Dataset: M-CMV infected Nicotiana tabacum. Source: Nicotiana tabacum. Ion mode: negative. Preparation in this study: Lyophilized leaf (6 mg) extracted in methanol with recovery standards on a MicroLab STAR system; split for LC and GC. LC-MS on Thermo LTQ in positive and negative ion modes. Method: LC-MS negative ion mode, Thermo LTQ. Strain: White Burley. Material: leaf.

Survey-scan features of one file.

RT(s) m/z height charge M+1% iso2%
176 547.5 7.7e2 - - -
176 362.3 7.3e2 - - -
177 732.4 2.7e3 1 66 -
177 471.0 2.3e3 - - -
177 260.0 1.9e3 - - -
177 359.3 1.6e3 - - -
177 850.9 1.6e3 1 54 -
177 523.2 1.5e3 - - -
177 347.4 1.5e3 - - -
177 693.4 1.4e3 1 69 -
177 216.3 1.4e3 - - -
177 887.4 1.4e3 - - -
177 509.7 1.3e3 - - -
177 453.2 1.2e3 - - -
177 734.2 1.1e3 - - -
177 661.3 1.0e3 - - -
177 562.4 8.8e2 - - -
177 461.2 7.9e2 - - -
177 558.1 7.7e2 - - -
177 540.3 7.3e2 - - -
177 322.3 1.8e3 - - -
177 556.3 1.8e3 - - -
177 357.3 1.7e3 - - -
177 667.1 1.6e3 - - -
177 748.3 1.5e3 1 62 -
177 520.8 1.5e3 - - -
177 923.3 1.2e3 1 73 -
178 724.5 3.4e3 1 48 29
178 740.3 1.9e3 1 49 23
178 281.5 1.7e3 - - -
178 532.3 1.4e3 - - -
178 837.3 1.2e3 - - -
178 922.5 1.2e3 - - -
178 349.3 7.3e2 - - -
178 350.6 5.5e3 - - -
178 724.2 2.5e3 1 64 -
178 351.3 2.5e3 - - -
178 484.5 1.6e3 - - -
178 375.4 1.1e3 - - -
178 348.2 9.9e2 - - -
178 614.1 9.3e2 - - -
178 596.1 8.5e2 - - -
178 731.5 8.4e2 - - -
179 414.3 4.0e3 - - -
179 551.3 3.9e3 1 30 -
179 594.3 1.3e3 - - -
179 565.3 1.2e3 - - -
179 555.2 7.8e2 - - -
179 762.0 7.5e2 - - -
179 427.2 4.1e3 1 30 -
179 727.0 1.7e3 1 55 -
179 519.2 1.6e3 - - -
179 593.4 1.5e3 - - -
179 719.3 1.3e3 - - -
179 236.5 1.3e3 - - -
179 463.4 1.2e3 - - -
179 411.3 1.1e3 - - -
179 340.3 1.1e3 - - -
180 855.2 5.7e3 1 47 -
180 499.1 5.7e3 1 29 -
180 98.1 1.6e3 - - -
180 111.1 1.5e3 - - -
180 893.4 2.6e3 1 59 -
180 352.0 1.5e3 - - -
180 203.1 1.3e3 - - -
180 222.4 1.2e3 - - -
180 793.5 1.2e3 - - -
180 366.2 9.8e2 - - -
180 892.6 9.6e2 - - -
180 554.3 7.2e2 - - -
181 752.3 5.6e3 1 54 16
181 250.5 2.6e3 1 24 14
181 417.3 1.5e3 1 44 -
181 352.3 1.4e3 - - -
181 353.2 1.0e3 - - -
181 367.2 9.1e2 - - -
181 449.2 4.3e3 - - -
181 146.0 3.3e3 - - -
181 887.4 2.2e3 1 55 -
181 224.2 1.8e3 - - -
181 513.3 1.8e3 - - -
182 259.2 9.9e2 - - -
182 160.3 8.6e2 - - -
182 738.2 8.2e2 - - -
182 205.2 4.0e3 1 25 -
182 177.1 2.4e3 - - -
182 645.2 2.4e3 - - -
182 477.3 2.2e3 1 31 -
182 413.2 1.6e3 - - -
182 569.3 7.5e2 - - -
183 621.1 2.7e3 1 37 -
183 215.2 2.5e3 1 24 -
183 871.4 1.5e3 1 53 -
183 370.3 1.2e3 - - -
183 273.0 1.0e3 - - -
183 857.4 1.0e3 - - -
183 766.7 1.0e3 - - -
183 424.9 8.9e2 - - -
183 489.1 5.1e3 - - -
183 836.6 1.9e3 - - -
